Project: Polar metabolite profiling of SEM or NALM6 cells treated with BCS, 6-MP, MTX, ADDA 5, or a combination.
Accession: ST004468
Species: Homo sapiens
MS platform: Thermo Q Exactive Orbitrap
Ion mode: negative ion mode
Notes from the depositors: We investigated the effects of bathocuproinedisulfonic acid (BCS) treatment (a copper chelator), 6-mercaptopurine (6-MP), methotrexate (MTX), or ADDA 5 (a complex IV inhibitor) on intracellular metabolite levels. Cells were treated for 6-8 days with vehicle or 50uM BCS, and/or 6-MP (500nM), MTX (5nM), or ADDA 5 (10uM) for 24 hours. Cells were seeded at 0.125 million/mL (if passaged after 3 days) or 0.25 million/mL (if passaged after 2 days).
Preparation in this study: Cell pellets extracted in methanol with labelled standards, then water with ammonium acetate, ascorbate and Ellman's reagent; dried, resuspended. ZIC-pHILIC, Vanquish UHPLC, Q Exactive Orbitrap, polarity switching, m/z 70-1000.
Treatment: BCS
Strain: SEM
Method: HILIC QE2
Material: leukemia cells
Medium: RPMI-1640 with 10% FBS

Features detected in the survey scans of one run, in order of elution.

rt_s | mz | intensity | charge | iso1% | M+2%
410 | 395.179 | 1.7e5 | - | - | -
410 | 154.996 | 1.3e5 | - | - | -
410 | 95.014 | 1.2e5 | - | - | -
411 | 106.997 | 2.5e5 | - | - | -
411 | 509.014 | 1.4e5 | - | - | -
411 | 154.005 | 1.3e5 | - | - | -
411 | 554.009 | 1.2e5 | - | - | -
413 | 129.057 | 1.3e5 | - | - | -
414 | 553.004 | 3.7e5 | - | - | -
414 | 748.980 | 3.2e5 | - | - | -
414 | 101.061 | 1.5e5 | - | - | -
414 | 212.057 | 1.3e5 | - | - | -
416 | 75.009 | 5.6e5 | - | - | -
416 | 577.004 | 1.2e5 | 1 | 30 | -
419 | 802.933 | 2.3e5 | - | - | -
419 | 304.068 | 1.4e5 | - | - | -
420 | 384.975 | 4.7e5 | - | - | -
423 | 228.994 | 2.2e5 | - | - | -
423 | 254.016 | 1.7e5 | - | - | -
423 | 295.885 | 1.4e5 | - | - | -
425 | 303.975 | 7.4e5 | - | - | -
425 | 275.980 | 6.2e5 | - | - | -
425 | 394.987 | 5.7e5 | - | - | -
425 | 273.976 | 5.0e5 | 1 | 18 | -
425 | 261.981 | 4.6e5 | - | - | -
425 | 274.057 | 4.0e5 | - | - | -
425 | 395.178 | 3.2e5 | - | - | -
425 | 242.982 | 2.9e5 | - | - | -
425 | 262.988 | 2.9e5 | - | - | -
425 | 232.974 | 2.9e5 | - | - | -
425 | 304.068 | 2.5e5 | - | - | -
425 | 398.968 | 2.2e5 | - | - | -
425 | 410.960 | 2.1e5 | - | - | -
425 | 395.015 | 2.0e5 | - | - | -
425 | 302.052 | 1.9e5 | - | - | -
425 | 227.005 | 1.8e5 | - | - | -
425 | 233.982 | 1.7e5 | - | - | -
425 | 243.990 | 1.7e5 | - | - | -
425 | 84.333 | 1.7e5 | - | - | -
425 | 154.997 | 1.7e5 | - | - | -
